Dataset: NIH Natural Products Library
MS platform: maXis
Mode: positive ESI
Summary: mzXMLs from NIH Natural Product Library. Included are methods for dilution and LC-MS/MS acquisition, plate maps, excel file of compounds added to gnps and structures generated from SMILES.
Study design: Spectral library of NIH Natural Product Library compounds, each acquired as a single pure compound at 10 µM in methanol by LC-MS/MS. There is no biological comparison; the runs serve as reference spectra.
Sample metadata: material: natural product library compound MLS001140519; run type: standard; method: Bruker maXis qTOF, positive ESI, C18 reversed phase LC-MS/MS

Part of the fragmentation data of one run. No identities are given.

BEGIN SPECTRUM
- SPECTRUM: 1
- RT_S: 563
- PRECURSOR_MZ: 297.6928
                   MZ    relative abundance
              126.952                  0.51
              144.963                  0.64
              158.925                  0.64
              162.973                  0.74
              177.031                  0.46
              180.990                  0.62
              191.911                  0.49
              208.949                  0.52
              213.883                  0.48
              216.986                  1.00
              234.995                  0.99
              237.843                  0.53
              252.918                  0.57
              270.171                  0.52
END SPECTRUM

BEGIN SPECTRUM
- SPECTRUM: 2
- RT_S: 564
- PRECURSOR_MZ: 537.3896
                   MZ    relative abundance
              134.967                  0.10
              156.154                  0.13
              214.919                  0.18
              250.941                  0.09
              289.848                  0.11
              310.883                  0.09
              382.361                  0.09
              395.027                  0.10
              411.085                  0.09
              434.823                  0.11
              480.259                  0.10
              516.397                  0.09
              522.120                  0.10
              537.397                  1.00
END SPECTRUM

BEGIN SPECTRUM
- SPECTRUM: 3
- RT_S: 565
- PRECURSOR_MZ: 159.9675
                   MZ    relative abundance
              110.007                  0.25
              117.934                  0.17
              128.952                  1.00
              131.049                  0.38
              155.126                  0.37
END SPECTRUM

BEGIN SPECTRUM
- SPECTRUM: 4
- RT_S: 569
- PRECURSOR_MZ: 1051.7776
                   MZ    relative abundance
              233.961                  0.10
              426.008                  0.14
              453.149                  0.11
              537.236                  0.10
              537.394                  1.00
              537.467                  0.10
              538.279                  0.14
              538.311                  0.15
              538.401                  0.48
              539.384                  0.12
              687.205                  0.11
              788.574                  0.10
              812.568                  0.11
              887.052                  0.13
END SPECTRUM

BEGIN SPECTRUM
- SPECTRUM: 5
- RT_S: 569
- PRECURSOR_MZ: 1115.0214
                   MZ    relative abundance
              122.946                  0.14
              173.993                  0.12
              176.026                  0.12
              185.864                  0.14
              190.006                  0.12
              192.025                  0.12
              194.037                  1.00
              195.043                  0.23
              196.034                  0.61
              197.083                  0.13
              202.017                  0.23
              204.032                  0.19
              232.860                  0.14
              857.463                  0.13
END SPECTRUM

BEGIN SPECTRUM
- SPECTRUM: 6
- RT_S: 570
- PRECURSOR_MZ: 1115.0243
                   MZ    relative abundance
              139.015                  0.11
              144.819                  0.11
              149.155                  0.11
              150.974                  0.10
              151.981                  0.12
              162.961                  0.13
              164.811                  0.15
              194.037                  1.00
              195.042                  0.11
              196.033                  0.49
              197.038                  0.13
              204.024                  0.11
              208.021                  0.11
              356.911                  0.10
END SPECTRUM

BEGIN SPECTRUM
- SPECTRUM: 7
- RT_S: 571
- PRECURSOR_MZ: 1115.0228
                   MZ    relative abundance
              131.916                  0.09
              162.195                  0.09
              176.022                  0.25
              193.002                  0.11
              194.035                  1.00
              195.036                  0.12
              196.031                  0.57
              544.911                  0.08
              703.019                  0.12
              945.916                  0.08
              948.979                  0.09
              953.503                  0.10
              963.337                  0.13
              984.910                  0.09
END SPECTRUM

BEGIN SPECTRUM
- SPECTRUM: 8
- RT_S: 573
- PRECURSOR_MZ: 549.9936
                   MZ    relative abundance
              115.962                  1.00
              117.955                  0.41
              134.969                  0.43
              166.943                  0.52
              189.871                  0.36
              221.106                  0.35
              231.904                  0.52
              249.125                  0.37
              256.769                  0.53
              295.924                  0.37
              321.934                  0.35
              377.802                  0.34
              381.777                  0.34
              396.801                  0.40
END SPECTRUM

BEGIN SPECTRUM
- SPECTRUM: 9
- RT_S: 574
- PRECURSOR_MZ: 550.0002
                   MZ    relative abundance
               98.990                  0.35
              114.965                  0.36
              115.959                  1.00
              133.978                  0.38
              166.938                  0.67
              290.800                  0.41
              372.274                  0.35
              400.261                  0.44
              416.749                  0.45
              437.728                  0.39
              460.973                  0.36
              462.157                  0.38
              471.385                  0.45
              483.286                  0.46
END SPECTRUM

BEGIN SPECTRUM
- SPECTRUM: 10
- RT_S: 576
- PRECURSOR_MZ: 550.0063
                   MZ    relative abundance
              112.951                  0.46
              115.958                  1.00
              116.963                  0.53
              117.966                  0.47
              247.938                  0.44
              261.935                  0.48
              289.997                  0.40
              350.972                  0.40
              355.949                  0.41
              423.251                  0.48
              431.744                  0.54
              453.767                  0.45
              476.910                  0.44
              534.719                  0.53
END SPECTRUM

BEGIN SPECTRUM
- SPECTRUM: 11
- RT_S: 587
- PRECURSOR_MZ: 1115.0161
                   MZ    relative abundance
              146.961                  0.15
              159.089                  0.17
              178.028                  0.15
              191.096                  0.17
              194.035                  1.00
              195.039                  0.15
              195.986                  0.19
              196.032                  0.52
              202.011                  0.19
              341.033                  0.19
              832.540                  0.14
              849.306                  0.18
             1100.079                  0.19
             1100.395                  0.16
END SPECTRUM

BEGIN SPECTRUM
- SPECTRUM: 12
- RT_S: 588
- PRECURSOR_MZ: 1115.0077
                   MZ    relative abundance
              192.025                  0.23
              194.038                  1.00
              194.082                  0.20
              195.029                  0.30
              196.033                  0.71
              198.109                  0.21
              202.011                  0.21
              391.975                  0.25
              696.996                  0.17
              730.895                  0.17
              922.297                  0.25
              925.225                  0.17
              990.796                  0.23
             1071.883                  0.19
END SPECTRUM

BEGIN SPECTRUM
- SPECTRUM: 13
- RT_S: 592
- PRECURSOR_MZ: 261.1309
                   MZ    relative abundance
              128.947                  1.00
              134.941                  0.55
              149.900                  0.66
              176.922                  0.69
              178.924                  0.68
              227.062                  0.13
              229.049                  0.73
              235.953                  0.55
              236.923                  0.89
              239.953                  0.76
              244.933                  0.73
END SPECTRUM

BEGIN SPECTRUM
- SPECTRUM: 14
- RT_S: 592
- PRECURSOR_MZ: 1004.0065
                   MZ    relative abundance
              185.883                  0.35
              188.079                  0.26
              203.050                  0.42
              713.735                  0.28
              734.138                  0.37
              750.568                  0.32
              779.184                  0.45
              786.903                  0.33
              824.251                  0.35
              894.322                  0.27
              910.854                  0.65
              943.960                  0.27
              943.974                  0.38
              944.008                  1.00
END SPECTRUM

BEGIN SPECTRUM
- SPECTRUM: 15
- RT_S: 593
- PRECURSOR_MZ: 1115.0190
                   MZ    relative abundance
              149.815                  0.32
              176.026                  0.21
              194.034                  1.00
              195.118                  0.29
              196.032                  0.91
              202.011                  0.20
              445.509                  0.24
              716.088                  0.21
              755.610                  0.25
              758.589                  0.20
              827.517                  0.23
              828.605                  0.17
              840.715                  0.18
             1107.591                  0.25
END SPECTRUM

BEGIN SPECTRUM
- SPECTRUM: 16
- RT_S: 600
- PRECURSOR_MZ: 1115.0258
                   MZ    relative abundance
              112.094                  0.29
              114.101                  0.33
              178.030                  0.26
              181.135                  0.35
              194.036                  1.00
              196.037                  0.47
              202.031                  0.35
              248.930                  0.38
              616.853                  0.26
              680.600                  0.31
              823.051                  0.26
              903.464                  0.29
             1019.919                  0.26
             1027.675                  0.29
END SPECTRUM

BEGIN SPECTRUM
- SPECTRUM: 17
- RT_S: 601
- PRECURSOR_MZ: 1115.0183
                   MZ    relative abundance
              194.034                  0.92
              195.037                  0.40
              196.032                  1.00
              237.070                  0.33
              360.035                  0.34
              735.715                  0.23
              796.677                  0.15
              866.679                  0.18
              911.565                  0.22
              918.428                  0.37
              998.511                  0.19
             1007.626                  0.25
             1008.574                  0.17
             1026.457                  0.19
END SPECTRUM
